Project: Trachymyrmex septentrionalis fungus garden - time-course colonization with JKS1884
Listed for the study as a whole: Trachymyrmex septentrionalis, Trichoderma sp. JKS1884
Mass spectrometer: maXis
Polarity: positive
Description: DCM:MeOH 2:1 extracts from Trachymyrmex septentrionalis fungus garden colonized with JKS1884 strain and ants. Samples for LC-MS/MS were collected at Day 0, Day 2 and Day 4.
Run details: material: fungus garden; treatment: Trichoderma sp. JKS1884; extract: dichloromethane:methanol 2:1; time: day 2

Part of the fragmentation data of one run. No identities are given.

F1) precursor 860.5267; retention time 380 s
<pre>
(256.1293, 30)
(257.1328, 12)
(296.1974, 25)
(355.1964, 67)
(356.2001, 14)
(357.2100, 17)
(381.2484, 23)
(440.2485, 100)
(441.2560, 20)
(442.2652, 20)
(509.3113, 22)
(568.3085, 11)
(612.4080, 73)
(613.4098, 30)
(626.4291, 9)
(666.4162, 10)
(667.3801, 40)
(668.3866, 14)
(669.3871, 9)
(737.4596, 7)
(738.4178, 18)
(823.4688, 18)
</pre>

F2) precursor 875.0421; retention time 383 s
<pre>
(184.0756, 30)
(256.2983, 18)
(282.1411, 14)
(296.1874, 18)
(300.1557, 40)
(327.1895, 15)
(356.2011, 23)
(381.2513, 39)
(412.2491, 26)
(413.2371, 66)
(498.2942, 100)
(499.2979, 29)
(510.3094, 15)
(512.3185, 19)
(608.3984, 16)
(612.4040, 41)
(613.4078, 23)
(725.4265, 48)
(726.4202, 17)
(824.4678, 15)
(839.5359, 37)
(840.5468, 18)
</pre>

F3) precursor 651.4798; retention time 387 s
<pre>
(165.0899, 2)
(166.0993, 7)
(177.1267, 65)
(178.1320, 7)
(195.1015, 8)
(195.1372, 13)
(207.1005, 5)
(319.2220, 9)
(320.2276, 4)
(337.2340, 100)
(338.2382, 20)
(339.1918, 2)
(339.2407, 3)
(341.2017, 3)
(353.2015, 4)
(649.4536, 2)
</pre>

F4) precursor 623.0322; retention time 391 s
<pre>
(211.1428, 4)
(269.9382, 4)
(287.9461, 4)
(289.9431, 7)
(311.9503, 4)
(329.9556, 4)
(331.9540, 8)
(351.9597, 8)
(353.9561, 4)
(393.9694, 19)
(395.9639, 4)
(413.9763, 13)
(415.9716, 12)
(455.9852, 18)
(457.9822, 6)
(475.9930, 24)
(477.9887, 40)
(478.9893, 5)
(540.0051, 100)
(541.0111, 11)
(558.0149, 33)
(623.0316, 99)
</pre>

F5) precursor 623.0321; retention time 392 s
<pre>
(289.9425, 6)
(291.9395, 4)
(331.9540, 11)
(351.9596, 8)
(353.9538, 5)
(393.9701, 21)
(413.9771, 12)
(415.9706, 13)
(455.9884, 16)
(457.9814, 5)
(475.9934, 19)
(477.9876, 35)
(478.9908, 5)
(540.0062, 94)
(541.0106, 10)
(558.0170, 32)
(623.0320, 100)
</pre>

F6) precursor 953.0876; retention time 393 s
<pre>
(270.1461, 9)
(282.1850, 11)
(341.2060, 13)
(355.1989, 27)
(356.1948, 7)
(374.2328, 8)
(440.2495, 35)
(523.3214, 11)
(568.3026, 11)
(651.3779, 5)
(653.3690, 15)
(654.3738, 17)
(659.4219, 5)
(738.4112, 26)
(739.4236, 9)
(740.4207, 8)
(751.4809, 7)
(768.4987, 100)
(769.5017, 40)
(770.5067, 17)
(851.4938, 13)
(852.4971, 6)
</pre>

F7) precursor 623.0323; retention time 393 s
<pre>
(287.9475, 4)
(289.9428, 6)
(290.9263, 4)
(291.9397, 5)
(329.9579, 4)
(331.9547, 13)
(333.9509, 4)
(351.9579, 9)
(373.9684, 4)
(393.9703, 22)
(413.9750, 14)
(415.9715, 15)
(455.9867, 22)
(457.9831, 6)
(475.9923, 23)
(477.9891, 42)
(478.9864, 5)
(540.0065, 100)
(541.0072, 14)
(558.0155, 31)
(559.0219, 4)
(623.0327, 90)
</pre>

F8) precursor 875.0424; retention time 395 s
<pre>
(246.1788, 10)
(256.1313, 20)
(296.1962, 24)
(355.1998, 50)
(381.2489, 28)
(382.2585, 10)
(442.2548, 14)
(454.2643, 100)
(455.2649, 29)
(496.3100, 9)
(509.3005, 17)
(510.3137, 11)
(582.3347, 11)
(626.4219, 61)
(627.4227, 25)
(666.4134, 10)
(667.4243, 9)
(669.3954, 15)
(681.3890, 25)
(682.4013, 16)
(752.4401, 11)
(837.4836, 12)
</pre>

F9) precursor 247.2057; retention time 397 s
<pre>
(107.0539, 100)
(108.0578, 9)
(124.0916, 6)
(125.0962, 2)
(135.0844, 53)
(136.0856, 8)
(149.0991, 2)
(163.1137, 28)
(164.1183, 6)
(177.1321, 2)
</pre>

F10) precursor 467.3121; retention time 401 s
<pre>
(123.1242, 2)
(133.0909, 12)
(134.0723, 2)
(147.1229, 2)
(155.0149, 2)
(177.1136, 6)
(210.0756, 2)
(218.9083, 2)
(239.1530, 3)
(283.1748, 15)
(294.3180, 4)
(307.2459, 2)
(449.2963, 3)
(467.3114, 100)
</pre>

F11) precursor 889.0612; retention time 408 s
<pre>
(211.1455, 10)
(270.3122, 15)
(296.1955, 13)
(300.1562, 31)
(327.2001, 11)
(381.2535, 16)
(413.2384, 39)
(509.3062, 10)
(512.3056, 100)
(513.3159, 25)
(612.4130, 45)
(613.4100, 25)
(622.3997, 19)
(640.3727, 11)
(653.4031, 17)
(697.4611, 10)
(739.4354, 18)
(740.4397, 12)
(750.4520, 12)
(835.5272, 12)
(838.4965, 20)
(853.5480, 22)
</pre>

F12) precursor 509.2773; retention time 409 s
<pre>
(95.0946, 5)
(109.0727, 13)
(130.0530, 7)
(136.1240, 6)
(137.1338, 5)
(145.0695, 6)
(147.0698, 5)
(155.1059, 6)
(184.0790, 6)
(210.0741, 6)
(215.1809, 5)
(224.2393, 7)
(247.1329, 6)
(255.1351, 5)
(295.2029, 7)
(297.2311, 6)
(335.2014, 6)
(376.1435, 7)
(378.1663, 6)
(453.2178, 14)
(467.3071, 6)
(509.2776, 100)
</pre>

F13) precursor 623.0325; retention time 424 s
<pre>
(269.9357, 3)
(289.9413, 7)
(291.9389, 4)
(309.9509, 3)
(311.9468, 3)
(331.9541, 9)
(351.9596, 8)
(352.9441, 3)
(353.9557, 5)
(393.9697, 18)
(395.9657, 4)
(413.9758, 14)
(415.9733, 14)
(455.9873, 16)
(457.9855, 6)
(475.9919, 22)
(477.9898, 34)
(540.0063, 88)
(541.0088, 11)
(558.0174, 31)
(559.0183, 4)
(623.0331, 100)
</pre>

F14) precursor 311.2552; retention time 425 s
<pre>
(111.0861, 8)
(113.1027, 8)
(115.0604, 12)
(117.0664, 8)
(119.0954, 8)
(144.1012, 5)
(147.1170, 6)
(151.1199, 5)
(162.1495, 7)
(165.1389, 5)
(202.1134, 5)
(230.1480, 9)
(267.1575, 6)
(285.1750, 8)
(311.2558, 100)
</pre>

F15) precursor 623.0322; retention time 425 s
<pre>
(269.9363, 4)
(287.9464, 5)
(289.9438, 7)
(290.9255, 4)
(329.9585, 5)
(331.9542, 13)
(351.9583, 8)
(353.9511, 5)
(393.9698, 21)
(395.9658, 4)
(413.9754, 13)
(415.9720, 12)
(455.9857, 19)
(457.9820, 5)
(475.9913, 20)
(477.9890, 43)
(478.9821, 4)
(540.0055, 100)
(541.0070, 14)
(558.0174, 34)
(559.0200, 4)
(623.0325, 99)
</pre>

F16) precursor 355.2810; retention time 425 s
<pre>
(109.1069, 7)
(124.9887, 5)
(161.0972, 5)
(162.1067, 6)
(209.1163, 4)
(210.1946, 7)
(273.2428, 4)
(282.3218, 4)
(285.1421, 7)
(296.2491, 4)
(296.3305, 45)
(297.2736, 5)
(297.3146, 6)
(298.3335, 6)
(310.3094, 6)
(330.3103, 4)
(338.3748, 49)
(339.3775, 12)
(355.2821, 100)
</pre>

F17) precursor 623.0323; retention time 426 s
<pre>
(269.9359, 4)
(287.9475, 6)
(289.9435, 6)
(290.9281, 4)
(291.9384, 5)
(329.9591, 5)
(331.9521, 12)
(351.9566, 10)
(353.9557, 5)
(373.9638, 5)
(393.9686, 23)
(413.9757, 13)
(415.9729, 13)
(455.9849, 20)
(457.9826, 6)
(475.9930, 24)
(477.9885, 39)
(478.9850, 4)
(540.0052, 100)
(541.0067, 13)
(558.0170, 32)
(623.0318, 86)
</pre>

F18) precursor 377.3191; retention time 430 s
<pre>
(107.0896, 6)
(121.1057, 3)
(142.0829, 8)
(143.0855, 3)
(149.1356, 10)
(155.0895, 3)
(157.1039, 100)
(158.1078, 9)
(159.1196, 55)
(160.1233, 6)
(163.1522, 4)
(171.1173, 9)
(183.1185, 4)
(185.1339, 5)
(197.1341, 7)
(199.1503, 4)
(211.1500, 5)
(223.1487, 3)
(251.1798, 5)
(252.1879, 3)
(253.1948, 4)
(377.3186, 51)
</pre>

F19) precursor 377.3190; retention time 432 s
<pre>
(95.0921, 11)
(102.0982, 8)
(107.0904, 8)
(121.1051, 16)
(128.0646, 7)
(135.1192, 10)
(137.1381, 6)
(142.0797, 14)
(147.1216, 6)
(149.1386, 11)
(157.1034, 100)
(158.1059, 16)
(159.1190, 62)
(172.1178, 8)
(197.1315, 18)
(209.1318, 8)
(237.1649, 9)
(251.1763, 11)
(252.1918, 7)
(253.1959, 16)
(311.2857, 10)
(377.3195, 44)
</pre>

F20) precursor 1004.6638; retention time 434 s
<pre>
(199.1454, 1)
(235.1480, 1)
(243.1459, 1)
(261.1000, 1)
(311.1841, 1)
(329.2093, 1)
(368.2536, 1)
(459.1972, 1)
(496.2257, 1)
(511.2846, 1)
(531.2965, 1)
(549.2548, 1)
(554.2927, 1)
(575.2407, 1)
(631.4117, 1)
(639.4299, 1)
(758.5162, 10)
(759.5157, 2)
(760.5179, 1)
(944.6442, 2)
(1002.6442, 1)
(1004.6666, 100)
</pre>

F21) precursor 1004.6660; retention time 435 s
<pre>
(121.1050, 5)
(184.0775, 6)
(204.0198, 7)
(247.1582, 6)
(263.1047, 5)
(270.1854, 5)
(275.1338, 6)
(325.1696, 7)
(346.2562, 5)
(357.2015, 5)
(435.1124, 5)
(442.1241, 5)
(480.2799, 5)
(497.3503, 6)
(527.3479, 5)
(545.2109, 5)
(611.4146, 7)
(631.3819, 5)
(758.5209, 8)
(759.5216, 12)
(837.4692, 5)
(1004.6700, 100)
</pre>

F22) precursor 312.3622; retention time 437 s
<pre>
(105.0786, 3)
(110.0741, 4)
(112.0543, 3)
(123.0845, 4)
(141.0728, 3)
(145.0682, 3)
(149.1393, 3)
(157.1018, 3)
(158.0711, 3)
(185.0883, 3)
(191.1002, 3)
(201.1889, 3)
(213.1250, 2)
(215.1425, 3)
(217.0256, 3)
(227.1436, 4)
(230.1397, 3)
(239.0797, 3)
(253.1542, 3)
(294.2403, 3)
(306.0909, 3)
(312.3612, 100)
</pre>

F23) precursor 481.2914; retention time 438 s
<pre>
(355.2228, 75)
(356.2256, 17)
(357.2215, 2)
(373.2377, 2)
(481.2905, 100)
</pre>

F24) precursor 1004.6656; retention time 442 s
<pre>
(95.0370, 5)
(106.0531, 8)
(107.0907, 6)
(135.1214, 6)
(139.1094, 8)
(147.1165, 7)
(201.1197, 6)
(219.1745, 10)
(248.9713, 6)
(345.1647, 6)
(367.2713, 5)
(371.1785, 5)
(437.2182, 7)
(441.2763, 6)
(467.3186, 6)
(582.5464, 11)
(583.3427, 6)
(655.4210, 5)
(661.3341, 6)
(758.5204, 9)
(760.5304, 7)
(1004.6622, 100)
</pre>

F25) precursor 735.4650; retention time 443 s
<pre>
(184.0752, 23)
(207.0991, 23)
(263.1281, 25)
(335.1479, 24)
(445.2617, 22)
(447.2339, 100)
(448.2401, 29)
(451.3181, 100)
(452.3213, 88)
(453.3283, 22)
(461.2504, 51)
(463.2633, 32)
(487.2692, 32)
(501.2838, 18)
(519.2565, 14)
(557.3423, 22)
(573.3387, 33)
(575.3542, 32)
(607.3478, 43)
(647.3806, 27)
(648.3852, 17)
(735.4724, 20)
</pre>

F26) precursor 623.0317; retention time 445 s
<pre>
(287.9464, 5)
(289.9446, 6)
(290.9277, 4)
(331.9538, 12)
(333.9503, 4)
(351.9600, 8)
(353.9567, 4)
(373.9618, 5)
(393.9705, 20)
(395.9673, 4)
(413.9766, 13)
(415.9717, 13)
(455.9869, 17)
(457.9824, 5)
(475.9937, 23)
(477.9887, 39)
(478.9872, 4)
(540.0060, 100)
(541.0114, 12)
(558.0162, 31)
(623.0323, 97)
</pre>

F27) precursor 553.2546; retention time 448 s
<pre>
(118.0854, 2)
(235.1918, 3)
(244.1343, 2)
(245.1878, 2)
(263.1016, 2)
(267.2669, 3)
(283.2668, 3)
(284.1389, 2)
(285.3333, 2)
(296.3310, 4)
(325.1648, 2)
(338.1856, 2)
(340.3245, 2)
(347.2354, 2)
(405.1619, 2)
(411.2888, 2)
(419.1870, 11)
(420.1984, 2)
(550.5364, 2)
(550.5972, 13)
(551.5873, 8)
(553.2560, 100)
</pre>

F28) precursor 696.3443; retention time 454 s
<pre>
(113.0658, 6)
(173.1238, 10)
(179.1094, 6)
(184.0771, 7)
(207.1718, 7)
(264.2159, 6)
(311.2888, 6)
(319.2411, 6)
(337.0252, 15)
(359.2724, 6)
(387.2243, 8)
(393.0892, 29)
(394.0912, 7)
(525.1892, 17)
(527.1785, 6)
(581.2436, 80)
(582.2407, 27)
(583.2659, 6)
(607.2818, 6)
(637.3052, 41)
(638.3013, 18)
(659.2891, 100)
</pre>

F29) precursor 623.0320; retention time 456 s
<pre>
(269.9366, 4)
(287.9471, 5)
(289.9422, 8)
(291.9379, 5)
(329.9555, 4)
(331.9520, 10)
(333.9499, 5)
(351.9604, 11)
(353.9563, 6)
(393.9691, 27)
(395.9622, 4)
(413.9767, 14)
(415.9719, 15)
(455.9854, 24)
(457.9829, 7)
(475.9918, 25)
(477.9881, 41)
(478.9916, 4)
(540.0050, 100)
(541.0097, 13)
(558.0179, 38)
(623.0317, 94)
</pre>

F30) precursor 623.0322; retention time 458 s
<pre>
(125.9948, 4)
(287.9498, 4)
(289.9422, 8)
(290.9284, 4)
(291.9401, 4)
(329.9556, 4)
(331.9531, 12)
(351.9597, 9)
(353.9555, 6)
(391.9738, 5)
(393.9700, 18)
(413.9746, 15)
(415.9716, 13)
(455.9872, 18)
(457.9844, 7)
(475.9923, 21)
(477.9883, 39)
(540.0051, 100)
(541.0107, 11)
(558.0157, 33)
(559.0207, 4)
(623.0306, 97)
</pre>

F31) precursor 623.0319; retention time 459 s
<pre>
(125.9949, 4)
(287.9472, 4)
(289.9415, 6)
(291.9394, 5)
(329.9556, 5)
(331.9536, 11)
(351.9573, 7)
(353.9547, 4)
(393.9701, 22)
(395.9669, 4)
(413.9767, 13)
(415.9704, 12)
(455.9881, 17)
(457.9818, 6)
(475.9937, 22)
(477.9899, 38)
(478.9860, 4)
(540.0054, 100)
(541.0063, 11)
(558.0169, 31)
(559.0219, 4)
(623.0322, 90)
</pre>

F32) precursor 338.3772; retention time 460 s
<pre>
(107.0633, 3)
(141.1305, 3)
(150.1097, 2)
(176.9547, 3)
(267.1321, 3)
(277.1437, 2)
(291.0535, 3)
(301.1888, 3)
(336.3632, 3)
(338.3762, 100)
</pre>

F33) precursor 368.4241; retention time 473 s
<pre>
(97.0721, 1)
(109.1062, 1)
(111.1226, 2)
(135.1224, 1)
(139.1220, 1)
(151.0817, 1)
(184.0759, 2)
(200.2400, 11)
(206.1960, 1)
(243.1024, 1)
(244.1208, 1)
(257.1197, 2)
(275.2696, 2)
(282.3110, 2)
(284.3302, 2)
(285.3286, 1)
(299.1660, 1)
(314.1894, 2)
(340.3541, 1)
(355.2310, 2)
(366.4139, 2)
(368.4241, 100)
</pre>

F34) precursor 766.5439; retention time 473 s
<pre>
(110.0734, 5)
(138.0913, 11)
(139.1019, 7)
(139.1407, 4)
(149.1333, 5)
(163.1371, 4)
(164.0137, 9)
(184.0746, 40)
(220.2105, 4)
(247.2362, 7)
(253.0803, 4)
(273.2684, 6)
(275.2332, 4)
(290.2427, 5)
(292.2505, 5)
(305.1338, 6)
(327.3783, 6)
(369.2348, 5)
(393.3146, 4)
(560.3823, 4)
(580.5475, 4)
(766.5496, 100)
</pre>

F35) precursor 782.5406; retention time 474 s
<pre>
(184.0759, 100)
(185.0429, 7)
(201.0382, 31)
(202.0445, 7)
(203.0545, 25)
(295.1179, 4)
(312.1191, 10)
(313.1271, 10)
(320.2547, 18)
(321.2624, 4)
(330.1514, 5)
(390.2956, 19)
(404.3134, 11)
(405.3168, 5)
(554.3284, 9)
(555.3289, 4)
(582.3605, 4)
(583.3639, 6)
(612.3691, 8)
(613.3743, 4)
(764.5328, 5)
(782.5391, 30)
</pre>

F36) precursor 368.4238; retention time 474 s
<pre>
(96.0901, 1)
(98.9905, 1)
(125.0028, 2)
(133.0932, 1)
(172.2053, 1)
(173.1029, 1)
(183.0535, 1)
(184.0762, 5)
(200.2402, 15)
(201.0645, 1)
(201.2450, 3)
(202.1781, 1)
(202.2396, 1)
(206.1903, 1)
(228.2610, 1)
(229.2671, 1)
(243.1032, 6)
(257.1182, 2)
(299.1608, 1)
(313.1802, 1)
(314.1883, 5)
(368.4247, 100)
</pre>

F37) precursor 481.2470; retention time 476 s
<pre>
(95.0586, 10)
(95.0912, 9)
(96.0900, 7)
(102.1025, 7)
(121.1043, 7)
(136.1256, 6)
(149.0278, 6)
(201.1043, 6)
(214.9745, 6)
(226.2568, 6)
(228.2657, 6)
(235.0489, 7)
(247.1276, 7)
(256.3058, 6)
(275.0800, 11)
(280.1886, 6)
(303.1791, 6)
(321.1694, 6)
(425.1751, 14)
(448.4088, 5)
(478.5416, 9)
(481.2458, 100)
</pre>

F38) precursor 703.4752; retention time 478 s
<pre>
(209.1157, 22)
(211.0588, 20)
(223.1320, 24)
(247.1305, 38)
(303.1552, 36)
(317.2097, 21)
(335.2177, 40)
(351.1797, 32)
(375.1764, 20)
(391.2449, 36)
(443.2746, 18)
(445.2520, 19)
(463.2648, 40)
(485.2845, 24)
(486.2928, 47)
(503.2968, 42)
(527.2978, 100)
(528.3011, 31)
(597.3790, 43)
(598.3823, 21)
(615.3857, 100)
(616.3872, 38)
</pre>

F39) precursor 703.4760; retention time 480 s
<pre>
(139.0412, 25)
(209.1165, 36)
(211.0593, 32)
(223.1327, 50)
(247.1333, 33)
(267.1201, 25)
(303.1555, 33)
(317.2093, 25)
(335.2182, 52)
(351.1777, 36)
(391.2397, 39)
(433.2550, 27)
(445.2555, 29)
(463.2660, 68)
(475.2665, 26)
(486.2937, 27)
(502.3629, 24)
(503.2957, 30)
(527.2974, 55)
(597.3756, 58)
(615.3860, 100)
(616.3870, 39)
</pre>

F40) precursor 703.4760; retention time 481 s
<pre>
(184.0728, 15)
(207.1008, 19)
(211.0590, 15)
(223.1321, 19)
(247.1302, 14)
(263.1257, 21)
(317.2081, 15)
(335.1446, 20)
(335.2182, 18)
(391.2443, 22)
(445.2565, 20)
(446.2613, 26)
(463.2684, 55)
(464.2751, 20)
(487.2652, 100)
(488.2703, 26)
(527.2994, 15)
(557.3424, 23)
(575.3575, 46)
(597.3740, 17)
(615.3878, 42)
(616.3911, 20)
</pre>

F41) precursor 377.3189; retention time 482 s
<pre>
(107.0900, 6)
(121.1071, 4)
(135.1213, 5)
(142.0815, 9)
(149.1358, 12)
(155.0874, 3)
(157.1045, 100)
(158.1069, 14)
(159.1191, 54)
(160.1218, 7)
(171.1182, 11)
(183.1178, 4)
(185.1299, 4)
(195.1175, 4)
(197.1350, 8)
(199.1482, 5)
(211.1484, 6)
(237.1659, 4)
(251.1779, 8)
(253.1926, 6)
(375.3045, 4)
(377.3174, 55)
</pre>

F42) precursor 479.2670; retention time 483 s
<pre>
(109.1104, 14)
(140.0699, 11)
(145.1059, 9)
(168.1788, 10)
(184.8950, 9)
(189.1648, 9)
(223.0635, 9)
(225.0250, 10)
(225.0479, 12)
(228.2642, 14)
(229.1448, 9)
(247.1253, 9)
(256.3011, 13)
(277.2483, 10)
(284.3370, 12)
(317.0766, 9)
(338.3751, 11)
(369.1428, 10)
(402.2185, 13)
(479.2672, 100)
</pre>

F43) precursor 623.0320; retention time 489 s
<pre>
(269.9350, 5)
(274.9373, 4)
(289.9455, 5)
(290.9288, 5)
(331.9524, 9)
(333.9508, 4)
(351.9596, 8)
(373.9607, 4)
(393.9700, 21)
(395.9671, 4)
(413.9773, 13)
(415.9737, 13)
(455.9861, 16)
(457.9830, 6)
(475.9926, 20)
(477.9892, 37)
(540.0062, 95)
(541.0085, 10)
(558.0169, 37)
(559.0174, 4)
(623.0327, 100)
</pre>

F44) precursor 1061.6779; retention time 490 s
<pre>
(333.2024, 15)
(473.2492, 11)
(571.3528, 13)
(585.3326, 10)
(589.3246, 11)
(603.3483, 13)
(615.3670, 11)
(629.3626, 12)
(641.3679, 11)
(715.4340, 11)
(741.4551, 10)
(755.4685, 14)
(813.4787, 30)
(814.4797, 12)
(901.5649, 18)
(902.5742, 14)
(933.5644, 15)
(955.5873, 12)
(973.5925, 53)
(974.5922, 39)
(975.5862, 16)
(1061.6818, 100)
</pre>

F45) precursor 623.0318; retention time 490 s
<pre>
(269.9384, 4)
(287.9477, 6)
(289.9449, 7)
(291.9384, 5)
(309.9535, 4)
(331.9540, 10)
(333.9529, 4)
(351.9577, 9)
(391.9735, 4)
(393.9697, 22)
(413.9761, 15)
(415.9734, 13)
(455.9866, 19)
(457.9811, 7)
(475.9917, 21)
(477.9888, 34)
(478.9858, 5)
(540.0050, 100)
(541.0116, 12)
(558.0161, 35)
(559.0144, 4)
(623.0309, 93)
</pre>

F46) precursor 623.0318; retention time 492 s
<pre>
(287.9450, 5)
(289.9447, 9)
(291.9392, 4)
(331.9524, 13)
(333.9486, 4)
(349.9619, 4)
(351.9598, 13)
(353.9602, 5)
(373.9649, 5)
(393.9690, 23)
(395.9655, 6)
(413.9764, 16)
(415.9723, 14)
(455.9865, 21)
(457.9832, 6)
(475.9927, 23)
(477.9871, 41)
(540.0063, 100)
(541.0068, 12)
(558.0164, 30)
(559.0215, 4)
(623.0317, 92)
</pre>

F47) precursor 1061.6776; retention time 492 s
<pre>
(389.2243, 12)
(573.3408, 13)
(587.3482, 18)
(589.3293, 13)
(596.2994, 12)
(601.3352, 14)
(603.3584, 13)
(613.3269, 13)
(629.3568, 13)
(729.4475, 14)
(739.4355, 16)
(741.4565, 20)
(755.4623, 17)
(773.4431, 14)
(787.4635, 13)
(901.5659, 30)
(902.5778, 13)
(933.5635, 21)
(934.5682, 12)
(973.5960, 40)
(974.5966, 19)
(1061.6808, 100)
</pre>

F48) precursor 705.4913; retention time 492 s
<pre>
(138.0322, 27)
(184.0760, 95)
(211.0594, 67)
(223.1314, 56)
(267.1212, 32)
(295.1519, 25)
(303.1602, 25)
(311.1479, 43)
(323.1463, 23)
(351.1786, 40)
(362.1708, 32)
(403.2456, 24)
(445.2540, 37)
(446.2644, 25)
(463.2658, 76)
(475.2650, 31)
(487.2679, 41)
(504.3817, 21)
(575.3500, 23)
(599.3911, 22)
(617.4015, 100)
(618.4054, 27)
</pre>

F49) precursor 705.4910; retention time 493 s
<pre>
(184.0753, 15)
(207.1006, 28)
(211.0592, 21)
(223.1315, 18)
(263.1260, 19)
(335.1458, 13)
(335.2182, 19)
(391.2436, 16)
(445.2550, 16)
(446.2644, 16)
(463.2658, 97)
(464.2701, 22)
(475.2668, 19)
(487.2663, 100)
(488.2689, 27)
(557.3473, 25)
(575.3569, 51)
(576.3597, 16)
(577.3692, 13)
(599.3922, 14)
(617.4032, 54)
(618.4059, 23)
</pre>

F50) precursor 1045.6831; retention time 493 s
<pre>
(445.2519, 8)
(589.5521, 9)
(629.3647, 11)
(699.4376, 10)
(715.4708, 8)
(717.4436, 8)
(725.4598, 9)
(739.4680, 10)
(741.4613, 12)
(755.4684, 12)
(756.4733, 8)
(773.4731, 9)
(797.4803, 13)
(867.5574, 12)
(883.5858, 10)
(885.5733, 18)
(886.5687, 12)
(899.5849, 9)
(957.5939, 36)
(958.5933, 21)
(1043.6680, 13)
(1045.6801, 100)
</pre>

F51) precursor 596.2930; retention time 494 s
<pre>
(109.1070, 3)
(191.1412, 3)
(195.1015, 3)
(237.0801, 4)
(247.1396, 4)
(283.2618, 4)
(312.3169, 4)
(329.2866, 4)
(441.2178, 5)
(497.2809, 7)
(537.3146, 4)
(538.3113, 6)
(577.6008, 4)
(592.6763, 17)
(593.3402, 9)
(593.6129, 4)
(593.6770, 32)
(594.2929, 4)
(594.3403, 7)
(594.5960, 5)
(594.6743, 13)
(596.2915, 100)
</pre>

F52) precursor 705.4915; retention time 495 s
<pre>
(184.0745, 90)
(207.0997, 32)
(211.0561, 17)
(223.1295, 27)
(253.1067, 24)
(263.1272, 46)
(322.1417, 23)
(335.1488, 24)
(335.2205, 23)
(423.2346, 57)
(435.2328, 42)
(447.2284, 18)
(463.2627, 80)
(464.2704, 19)
(487.2654, 87)
(488.2706, 20)
(557.3439, 35)
(558.3467, 18)
(575.3547, 100)
(576.3552, 23)
(577.3661, 39)
(617.3976, 46)
</pre>

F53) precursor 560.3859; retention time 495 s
<pre>
(197.0410, 3)
(271.1128, 2)
(291.0790, 10)
(347.1385, 42)
(348.1411, 10)
(403.2006, 100)
(404.2047, 25)
(405.2105, 3)
(441.2520, 2)
(459.2644, 42)
(460.2723, 10)
(461.2733, 2)
(515.3267, 16)
(516.3350, 3)
</pre>

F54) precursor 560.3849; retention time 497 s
<pre>
(97.0637, 7)
(112.0467, 5)
(135.1248, 7)
(147.1198, 7)
(197.0326, 11)
(242.1141, 6)
(243.1799, 5)
(291.0811, 13)
(305.2428, 6)
(316.2228, 6)
(337.2788, 11)
(347.1418, 33)
(348.1442, 8)
(385.1953, 9)
(403.1553, 11)
(403.2053, 100)
(404.2120, 26)
(405.2100, 7)
(459.2593, 37)
(460.2820, 14)
(515.3218, 8)
(516.3396, 8)
</pre>

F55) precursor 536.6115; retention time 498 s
<pre>
(177.1295, 1)
(191.1048, 1)
(282.2729, 1)
(284.3291, 4)
(285.3376, 1)
(533.3978, 1)
(534.5996, 4)
(536.6111, 100)
</pre>

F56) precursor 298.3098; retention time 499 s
<pre>
(131.1227, 3)
(171.0980, 3)
(173.0778, 3)
(225.1261, 3)
(256.0916, 3)
(258.0442, 3)
(281.1350, 3)
(296.2896, 3)
(298.3088, 100)
</pre>

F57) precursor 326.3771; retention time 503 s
<pre>
(95.0907, 3)
(102.0978, 3)
(111.0849, 4)
(116.1118, 3)
(140.1090, 2)
(154.9982, 2)
(185.1366, 2)
(209.1982, 2)
(214.2172, 3)
(224.1557, 2)
(264.2732, 2)
(283.3212, 2)
(284.2968, 8)
(324.3285, 11)
(324.3618, 3)
(326.3765, 100)
</pre>

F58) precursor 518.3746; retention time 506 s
<pre>
(249.0687, 6)
(305.1292, 28)
(306.1332, 6)
(361.1912, 100)
(362.1954, 21)
(363.1966, 3)
(417.2538, 34)
(418.2579, 7)
(473.3158, 12)
(474.3215, 3)
</pre>

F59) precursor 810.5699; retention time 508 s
<pre>
(146.9866, 3)
(184.0746, 10)
(201.0383, 2)
(203.0583, 2)
(208.0027, 4)
(348.2870, 6)
(349.2827, 2)
(384.1607, 8)
(385.1668, 3)
(473.3227, 2)
(625.5098, 2)
(626.3882, 3)
(640.4140, 3)
(641.4257, 3)
(666.4179, 100)
(667.4230, 31)
(668.4175, 8)
(778.5424, 6)
(792.5575, 8)
(793.5604, 4)
(810.5693, 18)
</pre>

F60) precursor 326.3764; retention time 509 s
<pre>
(98.1013, 3)
(125.0975, 3)
(145.0983, 3)
(253.1061, 3)
(279.0843, 3)
(284.2899, 17)
(286.2926, 3)
(286.3166, 3)
(324.3250, 11)
(326.3766, 100)
</pre>
